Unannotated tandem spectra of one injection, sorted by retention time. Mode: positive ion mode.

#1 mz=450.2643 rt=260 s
# M/Z height
73.0321 263
80.0583 171
87.0477 137
89.0638 1000
90.0669 44
102.0718 354
111.0787 49
124.0859 296
131.0758 48
133.0912 989
134.0954 74
146.1010 57
155.1056 54
177.1196 283
447.2521 84
450.2619 767

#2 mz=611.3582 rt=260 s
# M/Z height
89.0636 33
133.0908 53
156.0832 32
180.1105 18
305.1701 18
311.0947 130
345.1951 109
346.2017 23
393.2279 22
437.2545 17
470.2865 105
471.2913 32
486.2811 97
487.2838 21
608.3428 146
608.8434 82
609.3506 58
611.3537 1000

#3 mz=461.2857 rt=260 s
# M/Z height
73.0319 44
87.0473 59
89.0637 872
90.0670 47
102.0721 75
124.0858 50
131.0752 48
133.0915 1000
134.0950 83
144.0826 215
166.0968 77
177.1193 623
178.1227 50
221.1476 131
287.1582 44
331.1871 54
391.2114 47
435.2388 49

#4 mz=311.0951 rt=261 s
# M/Z height
92.0537 192
108.0492 388
141.0598 48
154.0683 98
155.0750 72
156.0182 369
156.0836 1000
157.0864 55
173.0659 92
218.0325 87
230.0900 46
245.1144 110
311.0952 140

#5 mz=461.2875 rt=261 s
# M/Z height
73.0316 77
80.0587 54
87.0479 80
89.0638 997
102.0724 101
124.0867 75
131.0761 69
133.0919 1000
134.0955 79
144.0832 238
166.0959 117
177.1201 578
178.1233 50
221.1489 110
287.1609 50
375.2180 48
419.2460 53
435.2383 57

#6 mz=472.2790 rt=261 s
# M/Z height
89.0639 34
133.0920 41
144.0824 15
166.0975 8
177.1189 23
180.1089 8
189.0529 7
221.1483 9
233.0801 11
251.0916 8
262.1387 9
345.1976 14
447.2559 11
447.7571 8
469.2691 81
469.7708 53
470.2737 16
472.2783 1000

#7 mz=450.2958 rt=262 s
# M/Z height
73.0315 178
80.0584 177
87.0481 87
89.0638 1000
90.0665 47
102.0720 264
124.0862 185
133.0918 814
134.0975 43
146.0994 51
155.1039 40
177.1203 269
180.1097 74
237.1237 46

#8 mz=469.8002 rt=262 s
# M/Z height
87.0482 178
89.0639 626
102.0711 125
103.0442 214
133.0915 1000
144.0835 201
156.0855 125
166.0956 147
177.1185 513
180.1092 164
209.0872 204
221.1480 168
344.1887 273
345.1931 232
353.2631 127
447.2580 189
447.7549 125
467.2638 128

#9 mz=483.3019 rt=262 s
# M/Z height
87.0476 60
89.0639 767
102.0724 74
131.0755 43
133.0919 1000
134.0956 80
144.0836 292
146.1004 45
166.0973 108
177.1201 567
178.1231 71
199.1037 54
221.1485 154
287.1598 49
375.2152 48
391.2122 49
435.2425 46
481.2828 48

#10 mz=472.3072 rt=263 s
# M/Z height
73.0321 247
80.0588 172
87.0483 122
89.0640 1000
90.0678 50
102.0724 299
124.0865 255
131.0768 43
133.0918 986
134.0952 49
146.1013 81
155.1066 46
177.1198 319
469.2710 55

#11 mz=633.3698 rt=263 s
# M/Z height
89.0638 72
111.0490 24
133.0921 84
137.0669 19
155.0771 27
177.1200 28
343.1816 72
344.1896 230
345.1960 22
393.2287 26
437.2549 33
469.2810 27
481.2887 28
512.2634 26
630.3594 161
630.8624 57
631.3635 46
633.3682 1000

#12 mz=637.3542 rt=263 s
# M/Z height
89.0641 96
133.0909 112
177.1186 54
180.1086 62
311.0960 121
343.1812 401
344.1893 1000
345.1908 245
469.2796 196
512.2626 112
513.2650 57
633.8691 838
634.3724 625
634.8729 182
635.3729 57
637.3535 445

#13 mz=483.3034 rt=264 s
# M/Z height
73.0321 45
87.0487 76
89.0642 943
90.0674 56
102.0720 65
124.0863 60
131.0768 66
133.0923 1000
134.0959 75
144.0833 168
166.0971 110
177.1203 501
178.1242 49
221.1487 106
331.1900 50
375.2166 57
435.2428 46
463.2715 52

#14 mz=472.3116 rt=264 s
# M/Z height
73.0333 171
80.0586 125
87.0492 141
89.0642 881
90.0678 50
102.0720 325
111.0801 49
124.0873 176
133.0927 1000
134.0978 65
146.1014 67
155.1077 63
177.1213 222
180.1101 67
209.0890 96
267.1336 78
345.1986 108
470.2822 82

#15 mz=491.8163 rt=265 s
# M/Z height
89.0641 828
102.0726 144
124.0866 157
131.0759 72
133.0924 1000
137.0642 60
144.0830 109
146.0995 84
166.0962 66
177.1201 309
180.1114 181
198.0835 72
209.0879 83
221.1471 81
233.0807 62
251.0932 61
277.1105 122
469.2750 79

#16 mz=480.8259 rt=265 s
# M/Z height
80.0592 103
87.0494 57
89.0642 720
90.0672 60
102.0726 102
124.0861 76
131.0773 68
133.0919 1000
134.0961 77
144.0836 203
166.0980 67
177.1199 479
180.1101 57
209.0919 47
221.1480 113
233.0812 47
303.1587 54
479.2665 71

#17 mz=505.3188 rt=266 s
# M/Z height
73.0322 49
87.0487 58
89.0645 879
102.0729 67
124.0861 49
131.0772 50
133.0927 1000
134.0963 76
144.0842 222
166.0983 99
177.1209 587
178.1248 48
188.1113 44
221.1494 120
419.2456 49
479.2723 41

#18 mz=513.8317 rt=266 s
# M/Z height
89.0644 696
131.0773 57
133.0924 1000
134.0950 62
144.0840 359
166.0981 227
177.1213 613
188.1132 77
218.1088 91
221.1488 176
233.0813 102
251.0952 64
262.1340 57
265.1797 61
277.1106 101
463.2756 52
479.2715 52
491.2878 94

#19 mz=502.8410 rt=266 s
# M/Z height
80.0592 45
87.0485 62
89.0645 853
102.0736 78
124.0865 53
131.0768 46
133.0927 1000
134.0967 64
144.0837 180
166.0982 87
177.1211 550
180.1106 42
199.1065 47
221.1496 125
287.1629 41
331.1893 51
375.2185 43
435.2432 43

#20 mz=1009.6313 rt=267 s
# M/Z height
89.0642 9
133.0924 17
178.1251 6
1005.6862 8
1006.6873 6
1009.6314 1000

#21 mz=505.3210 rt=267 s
# M/Z height
73.0329 46
80.0591 53
87.0489 71
89.0649 863
90.0670 50
102.0727 89
124.0879 41
131.0775 98
133.0934 1000
134.0962 83
144.0843 238
166.0980 60
170.0686 71
177.1217 558
180.1111 82
199.1142 54
221.1504 132
287.1613 49

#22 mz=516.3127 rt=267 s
# M/Z height
73.0329 8
80.0597 10
87.0491 13
89.0648 87
102.0723 21
124.0870 28
133.0927 125
134.0974 11
144.0853 20
155.1073 12
166.0988 12
177.1214 50
184.0846 8
221.1514 15
513.3032 45
513.8040 26
514.3025 10
516.3121 1000

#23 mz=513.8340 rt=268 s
# M/Z height
73.0333 98
80.0594 128
87.0491 129
89.0648 866
102.0732 266
111.0781 51
124.0873 273
131.0766 46
133.0933 1000
144.0856 50
146.1024 97
155.1067 52
177.1220 398
221.1502 45

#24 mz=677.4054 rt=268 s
# M/Z height
87.0492 40
89.0647 165
111.0506 27
131.0768 33
133.0933 247
137.0669 43
155.0795 36
177.1216 91
243.1333 28
287.1649 37
349.2038 33
437.2623 33
481.2880 30
525.3163 36
674.3937 119
674.8947 80
675.3969 50
677.4033 1000

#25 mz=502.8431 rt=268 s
# M/Z height
87.0498 133
89.0650 843
102.0737 136
124.0870 179
131.0796 104
133.0933 1000
144.0850 109
166.0966 128
170.0692 964
171.0728 138
177.1219 577
180.1114 312
199.1184 167
209.0859 75
221.1537 130
377.1706 69
381.1667 81
501.2841 86

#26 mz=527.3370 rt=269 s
# M/Z height
80.0596 58
87.0488 69
89.0650 913
102.0731 95
131.0781 53
133.0934 1000
134.0966 71
144.0848 287
155.1083 44
166.0988 83
175.1064 42
177.1227 519
178.1255 55
180.1125 44
221.1509 138
287.1622 40
375.2203 41

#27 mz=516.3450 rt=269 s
# M/Z height
73.0329 198
80.0594 167
87.0497 143
89.0649 1000
90.0690 49
102.0735 287
124.0877 271
131.0773 47
133.0936 959
134.0970 70
146.1010 77
155.1074 78
177.1219 361
184.0873 85
513.3060 87

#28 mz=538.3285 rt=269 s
# M/Z height
89.0651 30
133.0938 36
144.0854 14
166.0997 11
177.1223 27
221.1510 8
535.3190 33
535.8219 22
536.3181 11
538.3286 1000

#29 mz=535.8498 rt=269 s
# M/Z height
89.0651 765
102.0729 63
124.0869 85
131.0774 85
133.0932 1000
134.0958 67
144.0852 340
166.0988 239
177.1227 595
180.1124 81
188.1146 67
221.1508 121
233.0829 60
265.1815 51
277.1123 59
287.1650 60
372.2510 66
513.3049 68

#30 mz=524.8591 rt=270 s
# M/Z height
87.0501 72
89.0652 826
102.0737 112
124.0876 64
131.0775 54
133.0936 1000
134.0977 48
144.0852 145
166.0988 68
177.1223 499
178.1260 54
180.1120 95
221.1507 107
331.1950 49
523.2991 88

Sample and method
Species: Homo sapiens
MS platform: maXis
Preparation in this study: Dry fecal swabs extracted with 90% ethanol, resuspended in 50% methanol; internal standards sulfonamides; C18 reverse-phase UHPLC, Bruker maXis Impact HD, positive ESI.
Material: feces (swab extract)
Extract: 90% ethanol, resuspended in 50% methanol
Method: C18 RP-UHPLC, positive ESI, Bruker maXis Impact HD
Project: feeding study
Accession: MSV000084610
